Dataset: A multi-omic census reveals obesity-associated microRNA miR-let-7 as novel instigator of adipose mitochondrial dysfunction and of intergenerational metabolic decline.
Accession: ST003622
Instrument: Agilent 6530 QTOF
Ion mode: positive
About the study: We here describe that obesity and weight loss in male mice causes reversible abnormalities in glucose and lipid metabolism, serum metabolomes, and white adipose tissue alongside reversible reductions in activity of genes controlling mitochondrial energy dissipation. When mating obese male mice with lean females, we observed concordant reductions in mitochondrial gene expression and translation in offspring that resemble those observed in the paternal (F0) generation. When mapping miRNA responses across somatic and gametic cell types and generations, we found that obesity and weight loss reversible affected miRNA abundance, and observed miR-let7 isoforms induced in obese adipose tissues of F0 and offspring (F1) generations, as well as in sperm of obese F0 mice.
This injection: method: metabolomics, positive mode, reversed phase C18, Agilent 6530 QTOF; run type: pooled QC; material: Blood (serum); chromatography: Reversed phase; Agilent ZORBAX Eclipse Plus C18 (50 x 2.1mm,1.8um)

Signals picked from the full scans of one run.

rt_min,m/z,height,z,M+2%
2.48,156.0449,1.8e3,-,-
2.48,159.9669,1.4e3,-,-
2.48,130.0445,1.4e3,-,-
2.48,162.1077,1.1e3,-,-
2.48,234.9469,9.7e2,-,-
2.48,143.1268,8.2e2,-,-
2.48,234.9926,6.7e2,-,-
2.48,178.9890,5.2e2,-,-
2.48,331.9671,4.7e2,-,-
2.48,128.9708,3.0e2,-,-
2.49,240.0353,8.8e2,-,-
2.49,115.0686,5.4e2,-,-
2.49,72.9864,5.4e2,-,-
2.49,695.1463,5.0e2,-,-
2.49,166.9580,4.7e2,-,-
2.49,81.5945,2.6e2,-,-
2.51,207.9830,1.4e3,-,-
2.51,147.1090,8.3e2,-,-
2.51,56.9430,7.2e2,-,-
2.51,132.0056,6.4e2,-,-
2.51,464.0735,5.0e2,-,-
2.51,145.9563,5.0e2,-,-
2.51,171.9937,1.2e3,-,-
2.51,716.1235,1.1e3,-,-
2.51,128.0695,1.0e3,-,-
2.51,130.5247,8.0e2,-,-
2.51,287.8887,5.1e2,-,-
2.52,236.9384,7.8e2,-,-
2.52,265.0130,6.8e2,-,-
2.52,174.0313,6.4e2,-,-
2.52,250.1394,4.0e2,-,-
2.54,87.0440,1.8e3,-,-
2.54,45.0348,1.5e3,-,-
2.54,200.9933,7.7e2,-,-
2.54,111.0137,5.6e2,-,-
2.54,55.9349,4.7e2,-,-
2.54,46.0652,4.7e2,-,-
2.54,357.0918,3.0e2,-,-
2.58,143.9931,7.0e2,-,-
2.58,251.0282,6.1e2,-,-
2.58,134.0823,5.5e2,-,-
2.62,88.9814,7.0e2,-,-
2.62,224.9909,5.2e2,-,-
2.64,694.1397,8.6e2,-,-
2.64,107.0893,7.2e2,-,-
2.65,186.0741,1.4e3,-,-
2.65,146.0707,9.7e2,-,-
2.65,152.0271,9.2e2,-,-
2.65,164.0363,7.2e2,-,-
2.65,441.2978,6.9e2,-,-
2.65,133.9296,6.4e2,-,-
2.65,110.0574,5.5e2,-,-
2.65,60.9856,4.9e2,-,-
2.65,287.8927,3.9e2,-,-
2.65,325.9201,3.3e2,-,-
2.65,96.9615,1.8e3,-,-
2.65,180.9902,1.5e3,-,-
2.65,195.9922,1.4e3,-,-
2.65,60.0462,1.1e3,-,-
2.65,203.0549,1.1e3,-,-
2.65,215.0128,4.9e2,-,-
2.66,123.0549,1.3e3,-,-
2.66,149.9865,1.2e3,-,-
2.66,143.9581,1.1e3,-,-
2.66,109.9426,8.5e2,-,-
2.66,74.5320,3.3e2,-,-
2.67,174.9562,1.5e3,-,-
2.67,207.9860,1.3e3,-,-
2.67,182.0887,7.8e2,-,-
2.67,137.9705,5.3e2,-,-
2.67,145.9537,5.0e2,-,-
2.67,250.9718,4.8e2,-,-
2.67,120.9585,4.5e2,-,-
2.67,124.9612,3.9e2,-,-
2.67,120.0634,3.2e2,-,-
2.67,97.0290,3.2e2,-,-
2.67,199.0261,9.0e2,-,-
2.67,265.0217,6.7e2,-,-
2.67,160.9622,5.9e2,-,-
2.67,99.0421,3.9e2,-,-
2.69,102.0886,9.4e2,-,-
2.69,100.1560,8.0e2,-,-
2.69,100.9327,7.1e2,-,-
2.69,217.1046,6.6e2,-,-
2.69,111.0147,5.9e2,-,-
2.69,100.1836,5.6e2,-,-
2.69,104.0683,4.8e2,-,-
2.69,114.1517,4.5e2,-,-
2.72,201.0039,1.9e3,-,-
2.72,159.0667,1.7e3,-,-
2.72,277.0263,1.4e3,-,-
2.72,144.0487,1.3e3,-,-
2.72,102.1255,9.2e2,-,-
2.72,193.0969,8.3e2,-,-
2.72,82.0233,7.8e2,-,-
2.72,185.9844,7.5e2,-,-
2.72,65.0182,5.5e2,-,-
2.72,245.1456,3.8e2,-,-
2.74,197.9970,1.7e3,-,-
2.74,195.9941,1.5e3,-,-
2.74,142.0540,1.4e3,-,-
2.74,239.0223,1.3e3,-,-
2.74,148.0773,7.9e2,-,-
2.74,163.0601,5.6e2,-,-
2.74,595.4041,5.1e2,-,-
2.76,221.0929,1.7e3,-,-
2.76,158.1041,6.4e2,-,-
2.76,384.2051,5.5e2,-,-
2.76,106.0498,5.1e2,-,-
2.76,69.9934,4.0e2,-,-
2.77,418.1159,1.3e3,-,-
2.77,204.0829,1.1e3,-,-
2.77,140.9701,1.1e3,-,-
2.77,119.0883,9.3e2,-,-
2.77,120.0223,6.9e2,-,-
2.77,218.1343,3.6e2,-,-
2.77,257.9699,1.2e3,-,-
2.77,230.0982,9.9e2,-,-
2.77,171.9976,8.8e2,-,-
2.77,383.1989,7.2e2,-,-
2.77,89.5842,4.6e2,-,-
2.78,262.1639,7.0e2,-,-
2.78,132.0035,6.7e2,-,-
2.78,287.8914,5.9e2,-,-
2.78,139.9643,1.9e3,-,-
2.78,133.0983,8.6e2,-,-
2.78,133.9272,6.2e2,-,-
2.79,234.9486,1.0e3,-,-
2.79,194.1210,9.7e2,-,-
2.79,138.9647,9.4e2,-,-
2.79,280.9944,6.2e2,-,-
2.79,104.0703,5.3e2,-,-
2.79,97.0239,4.2e2,-,-
2.80,142.9609,1.8e3,-,-
2.80,144.0574,1.3e3,-,-
2.80,695.1425,4.8e2,-,-
2.80,836.1585,4.1e2,-,-
2.80,174.0338,5.2e2,-,-
2.81,146.0745,1.0e3,-,-
2.81,398.0685,5.6e2,-,-
2.81,174.0813,4.9e2,-,-
2.81,183.9868,1.5e3,-,-
2.81,140.9624,1.4e3,-,-
2.81,143.9920,9.7e2,-,-
2.81,142.0845,7.2e2,-,-
2.81,126.9876,7.1e2,-,-
2.81,109.9436,7.0e2,-,-
2.81,185.9900,6.2e2,-,-
2.81,99.9691,5.8e2,-,-
2.81,137.9662,5.4e2,-,-
2.82,148.0947,1.1e3,-,-
2.82,156.0441,1.0e3,-,-
2.82,293.7037,7.6e2,-,-
2.82,191.0792,4.2e2,-,-
2.82,128.0673,9.4e2,-,-
2.82,441.2938,7.4e2,-,-
2.82,163.0770,6.3e2,-,-
2.82,271.9158,5.1e2,-,-
2.83,180.9919,1.3e3,-,-
2.83,61.0385,1.2e3,-,-
2.83,196.9889,5.8e2,-,-
2.83,95.9732,4.6e2,-,-
2.83,227.1238,4.0e2,-,-
2.83,151.0344,1.5e3,-,-
2.83,199.9875,1.3e3,-,-
2.83,88.5088,1.2e3,-,-
2.83,102.0910,7.8e2,-,-
2.83,91.0076,5.6e2,-,-
2.83,195.1221,4.9e2,-,-
2.83,265.0148,4.6e2,-,-
2.83,925.0134,4.4e2,-,-
2.83,187.0535,4.2e2,-,-
2.84,117.9378,5.7e2,-,-
2.84,264.0794,4.7e2,-,-
2.84,88.0763,4.7e2,-,-
2.84,130.9666,1.8e3,-,-
2.84,109.0763,1.3e3,-,-
2.84,156.9700,1.1e3,-,-
2.84,208.9421,8.3e2,-,-
2.84,110.0589,5.1e2,-,-
2.84,153.9571,3.6e2,-,-
2.85,84.9599,1.9e3,-,-
2.85,152.0278,7.9e2,-,-
2.86,146.0706,1.3e3,-,-
2.86,203.0510,1.0e3,-,-
2.86,143.1319,8.3e2,-,-
2.86,158.1020,6.8e2,-,-
2.86,147.1060,6.1e2,-,-
2.86,178.9923,5.1e2,-,-
2.86,416.1175,4.8e2,-,-
2.86,89.9407,4.1e2,-,-
2.86,695.1458,4.0e2,-,-
2.86,236.9405,1.4e3,-,-
2.86,156.0427,1.3e3,-,-
2.86,185.9811,4.6e2,-,-
2.87,142.0554,1.1e3,-,-
2.87,197.9940,1.1e3,-,-
2.87,925.0223,4.5e2,-,-
2.87,391.2782,3.2e2,-,-
2.87,178.1182,1.9e3,-,-
2.87,143.9583,1.2e3,-,-
2.87,151.0976,1.1e3,-,-
2.87,185.0365,1.1e3,-,-
2.87,186.9739,1.0e3,-,-
2.87,123.0611,7.9e2,-,-
2.87,83.0580,4.9e2,-,-
2.87,175.1174,4.8e2,-,-
2.88,287.8885,5.7e2,-,-
2.88,117.9337,5.0e2,-,-
2.88,173.9569,3.3e2,-,-
2.88,149.9902,9.5e2,-,-
2.88,223.1047,8.4e2,-,-
2.88,95.9726,4.8e2,-,-
2.88,293.1263,4.0e2,-,-
2.89,234.9501,7.8e2,-,-
2.89,100.9323,6.8e2,-,-
2.89,82.0227,6.6e2,-,-
2.89,129.0591,4.1e2,-,-
2.91,181.9870,1.3e3,-,-
2.91,160.9658,4.6e2,-,-
2.91,118.1730,4.3e2,-,-
2.91,199.0913,3.6e2,-,-
2.91,81.5927,2.6e2,-,-
2.92,87.0447,1.7e3,-,-
2.92,203.0132,1.7e3,-,-
2.92,99.0429,1.6e3,-,-
2.92,61.0372,1.2e3,-,-
2.92,204.1211,8.9e2,-,-
2.92,290.1615,8.5e2,-,-
2.92,85.0285,7.3e2,-,-
2.92,217.1016,6.2e2,-,-
2.92,420.3138,5.6e2,-,-
2.92,120.9567,5.1e2,-,-
2.92,104.0093,5.1e2,-,-
2.92,245.1495,1.1e3,-,-
2.92,186.0760,1.1e3,-,-
2.92,199.0267,7.2e2,-,-
2.92,126.9837,6.0e2,-,-
2.95,340.1579,1.8e3,1,-
2.95,144.0350,1.6e3,-,-
2.95,133.0999,7.8e2,-,-
2.95,183.1020,7.3e2,-,-
2.95,72.9861,6.4e2,-,-
2.95,144.0617,1.1e3,-,-
2.95,109.9452,7.3e2,-,-
2.95,133.9263,7.1e2,-,-
2.95,65.0197,4.5e2,-,-
2.95,137.0545,4.5e2,-,-
2.96,142.9647,1.6e3,-,-
2.96,142.0868,6.7e2,-,-
2.96,178.1201,1.7e3,-,-
2.96,117.0522,6.9e2,-,-
2.96,69.9952,4.7e2,-,-
2.97,361.1294,5.5e2,-,-
2.97,695.1333,5.3e2,-,-
2.97,91.0072,4.6e2,-,-
2.97,925.0096,4.4e2,-,-
2.97,259.9637,3.9e2,-,-
2.97,218.9327,3.3e2,-,-
2.97,186.9714,9.4e2,-,-
2.97,236.9422,9.3e2,-,-
2.97,99.0460,7.4e2,-,-
2.97,178.9896,6.6e2,-,-
2.97,182.0853,6.2e2,-,-
2.98,207.9851,1.7e3,-,-
2.98,103.0369,1.1e3,-,-
2.98,95.9524,4.0e2,-,-
2.98,395.1430,6.8e2,-,-
2.98,418.1941,6.5e2,-,-
2.98,88.9807,6.3e2,-,-
2.98,120.0195,5.2e2,-,-
2.98,287.8913,4.9e2,-,-
2.98,187.1432,4.0e2,-,-
2.98,80.9451,3.9e2,-,-
2.99,217.1540,1.3e3,-,-
2.99,174.9541,9.9e2,-,-
2.99,90.9763,6.8e2,-,-
2.99,117.9364,5.0e2,-,-
2.99,55.9350,4.9e2,-,-
2.99,106.0461,4.7e2,-,-
3.00,224.1268,1.2e3,-,-
3.00,128.0710,8.2e2,-,-
3.00,162.1108,6.9e2,-,-
3.00,264.0777,5.4e2,-,-
3.00,282.9059,4.5e2,-,-
3.00,180.9895,1.6e3,-,-
3.00,144.0477,1.2e3,-,-
3.00,138.9640,9.2e2,-,-
3.00,89.0073,7.5e2,-,-
3.00,163.0591,5.1e2,-,-
3.01,211.9997,1.3e3,-,-
3.01,171.9913,9.8e2,-,-
3.01,86.0991,9.0e2,-,-
3.01,88.5108,7.3e2,-,-
3.01,147.1112,5.8e2,-,-
3.01,280.9889,5.2e2,-,-
3.01,175.1163,4.0e2,-,-
3.01,268.1057,3.8e2,-,-
3.01,142.0518,1.2e3,-,-
3.01,286.0830,1.1e3,-,-
3.01,133.0502,8.5e2,-,-
3.01,217.1067,5.4e2,-,-
3.01,330.1168,5.1e2,-,-
3.01,190.1415,4.7e2,-,-
3.01,153.9548,4.3e2,-,-
3.01,134.9976,4.2e2,-,-
3.01,179.1256,4.0e2,-,-
3.01,323.0360,4.0e2,-,-
3.02,99.0421,6.4e2,-,-
3.02,133.1001,5.5e2,-,-
3.04,183.9854,1.3e3,-,-
3.04,161.0185,1.1e3,-,-
3.04,204.1209,6.0e2,-,-
3.04,361.1334,5.8e2,-,-
3.04,198.0917,3.6e2,-,-
3.05,151.0349,1.7e3,-,-
3.05,253.0261,1.7e3,-,-
3.05,228.0426,1.2e3,-,-
3.05,183.0948,7.8e2,-,-
3.05,60.9856,4.8e2,-,-
3.05,695.1433,3.8e2,-,-
3.05,262.0016,3.6e2,-,-
3.05,156.9699,9.5e2,-,-
3.05,104.0088,5.5e2,-,-
3.05,278.0218,5.1e2,-,-
3.05,216.9455,3.5e2,-,-
3.06,110.0612,6.2e2,-,-
3.06,155.9743,5.6e2,-,-
3.06,341.1627,4.3e2,-,-
3.06,836.1668,3.7e2,-,-
3.06,185.0399,7.0e2,-,-
3.06,234.9933,5.6e2,-,-
3.06,271.9186,4.8e2,-,-
3.06,106.0489,4.7e2,-,-
3.07,95.9707,4.6e2,-,-
3.07,89.9381,3.7e2,-,-
3.07,143.9946,9.6e2,-,-
3.07,147.0755,9.1e2,-,-
3.07,199.0295,8.9e2,-,-
3.07,193.9300,8.7e2,-,-
3.07,247.9458,8.4e2,-,-
3.07,134.0792,5.9e2,-,-
3.07,133.9296,5.5e2,-,-
3.07,258.8864,2.7e2,-,-
3.08,124.0863,1.7e3,-,-
3.08,184.0563,7.1e2,-,-
3.08,361.1356,6.1e2,-,-
3.08,133.0974,4.1e2,-,-
3.08,67.9355,4.1e2,-,-
3.08,83.0599,3.7e2,-,-
3.08,88.5099,9.2e2,-,-
3.08,441.2973,9.0e2,-,-
3.08,149.9510,5.2e2,-,-
3.08,249.1079,4.3e2,-,-
3.09,257.9697,1.1e3,-,-
3.09,195.1222,7.0e2,-,-
3.09,158.1025,6.4e2,-,-
3.09,162.1088,4.6e2,-,-
3.09,60.0474,1.2e3,-,-
3.09,126.9873,7.2e2,-,-
3.10,171.9953,9.0e2,-,-
3.11,200.9960,1.0e3,-,-
3.11,186.0785,7.2e2,-,-
3.11,85.0279,6.0e2,-,-
3.13,137.9639,6.1e2,-,-
3.13,72.0803,5.5e2,-,-
3.13,153.9523,5.4e2,-,-
3.13,185.9801,4.6e2,-,-
3.13,155.9697,4.0e2,-,-
3.13,111.0600,3.6e2,-,-
3.13,112.9558,5.2e2,-,-
3.14,140.9611,1.3e3,-,-
3.14,102.1277,1.0e3,-,-
3.14,117.0550,6.2e2,-,-
3.14,239.9865,3.3e2,-,-
3.15,183.9879,1.5e3,-,-
3.15,108.9611,9.5e2,-,-
3.15,110.0584,6.3e2,-,-
3.15,129.0544,5.9e2,-,-
3.15,89.5834,5.2e2,-,-
3.15,227.1223,3.4e2,-,-
3.15,160.0747,1.4e3,-,-
3.15,111.0148,6.0e2,-,-
3.16,323.0697,9.4e2,-,-
3.16,122.1424,8.9e2,-,-
3.16,247.9417,6.1e2,-,-
3.16,120.0196,4.9e2,-,-
3.16,130.5246,4.7e2,-,-
3.16,961.9699,3.0e2,-,-
3.16,132.0023,9.4e2,-,-
3.16,82.0235,8.9e2,-,-
3.16,107.0887,7.5e2,-,-
3.16,109.9463,7.1e2,-,-
3.16,108.0709,4.8e2,-,-
3.16,126.9868,4.4e2,-,-
3.16,80.9456,4.0e2,-,-
3.17,144.0608,1.2e3,-,-
3.17,131.9311,1.2e3,-,-
3.17,264.0774,6.2e2,-,-
3.17,196.9919,4.4e2,-,-
